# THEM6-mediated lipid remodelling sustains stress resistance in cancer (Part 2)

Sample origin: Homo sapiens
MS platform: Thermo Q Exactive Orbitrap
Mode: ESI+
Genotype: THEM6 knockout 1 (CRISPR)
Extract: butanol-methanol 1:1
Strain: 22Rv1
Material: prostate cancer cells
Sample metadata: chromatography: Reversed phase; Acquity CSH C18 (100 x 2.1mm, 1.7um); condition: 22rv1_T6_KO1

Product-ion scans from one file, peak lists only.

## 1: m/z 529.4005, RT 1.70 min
184.0735 100
529.3958 4

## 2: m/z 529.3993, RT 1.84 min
104.1072 33
184.0736 100
511.3908 7
529.3999 18

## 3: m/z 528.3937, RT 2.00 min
81.1057 4
87.9083 5
104.1070 83
184.0733 100
481.8765 5
509.3708 5
510.3815 8
528.3942 27

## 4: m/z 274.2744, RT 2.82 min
82.9337 1
122.4602 1
207.7497 1
225.1248 1
274.2740 100

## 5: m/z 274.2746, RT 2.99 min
53.0644 1
91.3676 2
97.4554 1
98.9390 1
125.7115 1
141.2504 1
274.2743 100

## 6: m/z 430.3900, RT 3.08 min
234.9083 11
252.9185 46
270.9292 14
311.2947 100
332.8844 13
350.8950 5
430.3894 58

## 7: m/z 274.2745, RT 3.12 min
91.3676 2
131.0751 1
274.2742 100

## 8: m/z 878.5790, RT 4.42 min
77.0383 13
252.9064 15
348.3939 17
415.1746 74
471.2380 100
527.2984 74
563.2274 25
581.2346 22
619.2895 19
796.5828 17
800.8588 18
859.0952 15

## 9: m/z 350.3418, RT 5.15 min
54.9794 2
60.0629 2
171.1207 8
333.2780 10
350.3420 100

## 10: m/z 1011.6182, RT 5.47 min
79.1113 2
118.9569 2
170.8008 2
1011.6166 100

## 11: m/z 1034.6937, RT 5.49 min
155.8386 79
167.1926 85
205.0528 83
219.2016 83
355.6534 93
692.9599 91
773.2015 100
1010.8349 92

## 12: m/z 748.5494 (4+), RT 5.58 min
285.9866 17
518.8840 20
748.5485 100
1786.9377 28

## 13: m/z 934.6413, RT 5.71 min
362.1181 9
415.1754 88
471.2397 88
527.3011 100
563.2254 34
581.2358 44
593.5583 9
619.2863 37
637.2976 12
675.3478 35
711.7069 8
731.4103 47
748.3964 9
834.9205 9

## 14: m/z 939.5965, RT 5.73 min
67.8802 4
422.7433 5
639.4078 5
717.9769 4
763.6108 5
866.9286 6
939.5982 100

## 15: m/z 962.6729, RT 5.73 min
135.8725 78
179.9006 73
322.7910 100
896.4476 95

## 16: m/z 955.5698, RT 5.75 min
132.9379 8
264.0314 8
289.2358 8
502.2274 8
955.5719 100

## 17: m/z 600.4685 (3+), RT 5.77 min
133.0858 12
177.1120 8
284.8879 6
386.8381 26
404.8470 100
404.8958 6
415.2524 38
438.5664 5
534.9329 5
550.4213 5
600.4705 6
938.2819 6
1049.2532 7
1621.9730 7

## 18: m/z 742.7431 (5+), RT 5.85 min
367.0752 5
528.7794 38
546.7889 100
644.7668 24
1705.9542 7
2453.9351 9

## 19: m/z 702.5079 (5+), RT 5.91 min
258.1814 13
279.3041 13
301.1971 13
338.6284 15
541.4070 15
604.7325 21
702.5088 100
721.3138 20
750.2745 17
782.5771 19
855.1488 18

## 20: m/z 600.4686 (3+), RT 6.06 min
133.0856 24
139.9359 3
152.3961 4
155.1179 4
177.1119 8
230.3015 4
284.8893 7
386.8381 21
404.8474 100
415.2532 45
723.2058 6
968.8834 7
1168.5024 8
1515.7371 8

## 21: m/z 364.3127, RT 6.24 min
120.9327 3
196.1247 21
197.1324 13
198.1417 4
209.1324 29
210.1408 19
211.1489 4
224.1563 13
225.1633 8
251.1793 38
266.8797 6
307.3506 4
349.2890 19
364.3123 100

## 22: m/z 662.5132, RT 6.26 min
91.3743 3
184.0734 100

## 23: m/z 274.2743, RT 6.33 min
274.2740 100

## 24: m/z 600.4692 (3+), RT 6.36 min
133.0855 12
177.1121 12
386.8380 20
404.8474 100
415.2545 34
422.5717 5
517.9127 5
540.3356 5
544.9291 6
600.4706 10
1000.9839 7
1180.1226 6
1666.4348 6
1727.4827 7

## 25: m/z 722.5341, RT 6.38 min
184.0735 100
526.7726 5
722.5319 4

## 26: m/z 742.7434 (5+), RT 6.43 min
413.7325 6
526.9343 8
528.7793 44
546.7897 100
644.7683 10
738.3031 8
1034.9688 10
1793.3180 9
1813.2808 10
3704.0142 11

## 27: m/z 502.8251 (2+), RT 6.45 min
88.1121 18
147.8262 3
164.9297 25
266.8780 19
284.8890 60
290.8872 3
306.8720 13
368.8280 26
382.8688 4
386.8378 100
404.8485 79
521.6101 3
798.2444 3
921.9439 5

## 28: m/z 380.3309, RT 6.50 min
195.1231 5
235.8202 1
358.3045 1
380.3313 100

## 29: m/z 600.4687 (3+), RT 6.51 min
133.0856 18
177.1117 14
194.2708 3
197.8045 3
208.1059 3
236.9648 3
283.0597 4
284.8893 4
318.5994 4
386.8395 33
404.8476 100
415.2555 39

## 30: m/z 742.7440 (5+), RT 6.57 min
320.7725 8
330.4437 7
345.2420 8
506.7973 10
528.7802 59
543.1376 10
546.7914 100
608.7512 9
626.7578 20
644.7698 53
658.0934 9
2893.9324 15

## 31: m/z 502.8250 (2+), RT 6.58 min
88.1122 23
91.3749 14
91.5130 3
155.7259 4
164.9298 33
266.8785 21
284.8893 55
297.6649 4
306.8705 8
346.1098 4
368.8271 31
382.8675 4
386.8371 100
404.8472 78

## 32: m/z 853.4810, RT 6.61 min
184.0742 7
286.9902 100
410.9116 7
549.6594 9
853.4786 53

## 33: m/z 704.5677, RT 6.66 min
184.0735 100
185.0769 5
186.0779 4

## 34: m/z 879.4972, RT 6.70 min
85.0630 6
151.1698 7
175.0977 8
286.9907 100
440.2617 8
664.0868 9
879.5043 55

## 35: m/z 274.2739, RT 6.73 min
61.9843 1
91.3681 2
274.2742 100

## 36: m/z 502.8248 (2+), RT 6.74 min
88.1123 45
97.1913 4
121.1871 5
164.9304 22
177.8015 5
266.8791 19
284.8887 58
306.8719 20
368.8280 18
386.8378 100
404.8467 71
418.4434 6
518.7331 5
716.6615 7

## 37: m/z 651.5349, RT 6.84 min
59.0494 31
81.0701 29
83.0856 17
95.0858 21
97.1016 16
121.1010 17
131.0861 15
135.1164 18
225.8069 14
341.1385 16
403.4495 15
515.2298 16
651.5312 100

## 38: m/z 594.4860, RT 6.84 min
98.9829 4
104.1071 100
157.0356 4
184.0737 5
398.8308 27
528.9542 5
552.0066 5
594.4872 50

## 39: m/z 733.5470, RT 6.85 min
184.0735 100
185.0772 37
186.0780 26
549.4875 21

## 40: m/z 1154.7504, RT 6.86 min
361.7929 22
415.1720 25
495.2421 24
531.8747 23
563.2217 26
579.2211 100
633.0671 22
635.2836 35
661.6693 25
691.3337 38
745.2821 26
760.5186 21
805.7216 26
1150.4916 22

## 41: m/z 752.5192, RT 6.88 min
55.9890 6
75.9096 8
86.0965 17
146.9821 100
184.0743 50
278.9944 7
319.7180 7
323.0954 7
547.4686 34
569.4541 88
693.4542 54
752.5156 58

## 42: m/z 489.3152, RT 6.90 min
76.6880 2
91.3670 6
94.4058 2
94.6500 2
391.8181 2
460.2779 2
489.3152 100

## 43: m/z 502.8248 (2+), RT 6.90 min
88.1122 30
137.9624 3
150.0567 3
164.9301 20
266.8788 11
284.8888 57
306.8714 16
368.8261 19
386.8372 100
404.8478 72
542.5914 4
682.2932 4
720.9449 3

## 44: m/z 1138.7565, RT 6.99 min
219.1753 15
442.9847 4
563.2275 100
619.2905 50
675.3545 52
711.2836 5
729.2873 38
731.4164 50
785.3524 8
787.4743 16
843.5331 16
1031.2812 5

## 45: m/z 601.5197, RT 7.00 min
53.0703 10
55.9473 10
81.0700 18
95.0856 26
109.1015 19
112.1529 12
133.0862 24
135.8288 11
386.8382 20
404.8490 35
404.8999 13
412.4987 15
601.5244 100

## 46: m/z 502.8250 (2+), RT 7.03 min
88.1124 32
91.3742 6
164.9294 23
173.3251 3
266.8791 21
284.8891 65
306.8701 8
368.8266 24
382.8673 4
386.8376 100
399.9212 3
404.8473 77
518.7516 3
710.8192 4

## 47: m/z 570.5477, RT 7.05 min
57.0702 9
69.0700 8
95.0859 10
133.0860 8
202.8109 7
225.2238 9
313.8062 8
350.3383 8
443.0485 7
520.1006 8
570.5476 100

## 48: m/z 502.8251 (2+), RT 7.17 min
88.1122 23
88.1169 3
103.1936 3
109.3037 3
164.9304 19
180.7794 3
266.8781 14
284.8891 57
368.8262 16
386.8376 100
404.8478 74
627.6384 3

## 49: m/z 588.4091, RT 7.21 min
59.8962 11
74.0758 12
183.8953 11
197.7787 11
220.0662 13
240.2679 10
369.3521 100

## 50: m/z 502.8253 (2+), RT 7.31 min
88.1122 30
134.6799 3
164.9302 23
266.8790 19
284.8887 64
306.8713 15
316.9763 3
368.8273 21
386.8370 100
404.8474 85
499.8027 3

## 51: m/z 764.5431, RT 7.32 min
184.0737 4
195.0030 100
570.5452 15
592.5266 5
764.5394 10

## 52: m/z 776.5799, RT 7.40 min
184.0736 100
776.5727 3

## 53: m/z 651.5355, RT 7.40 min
57.0702 13
67.0544 9
69.0700 8
79.0544 8
81.0701 7
85.1015 13
91.0542 10
95.0855 12
105.0704 8
109.1014 16
133.1012 7
191.1824 7
341.3074 7
651.5372 100

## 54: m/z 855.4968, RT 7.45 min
61.9614 5
219.8917 6
239.0640 6
277.0277 5
286.9908 100
578.5217 9
599.3717 6
855.5004 59

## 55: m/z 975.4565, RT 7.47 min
286.9913 51
412.0919 12
541.3729 12
619.7501 13
693.5905 13
855.4961 100
909.3106 13
913.9597 13

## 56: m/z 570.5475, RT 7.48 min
81.0701 11
83.0575 9
83.0856 10
85.1011 11
95.0856 13
133.0860 14
177.1140 9
197.9588 10
214.9788 11
225.2208 12
272.2977 10
279.0780 10
317.3068 14
570.5482 100

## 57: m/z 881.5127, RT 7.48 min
109.1413 4
256.1208 4
286.9908 100
881.5145 55

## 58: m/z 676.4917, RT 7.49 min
101.9930 9
117.0909 11
184.0736 40
535.4684 100

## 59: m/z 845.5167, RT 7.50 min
86.0965 13
184.0736 10
252.2999 7
389.3270 8
502.7434 9
542.4896 62
666.4868 100
725.5579 87

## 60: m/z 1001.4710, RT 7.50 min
122.0258 5
286.9900 67
321.7483 6
361.4327 6
691.7567 6
881.5123 100
943.1191 7
997.1752 7
1001.4563 6
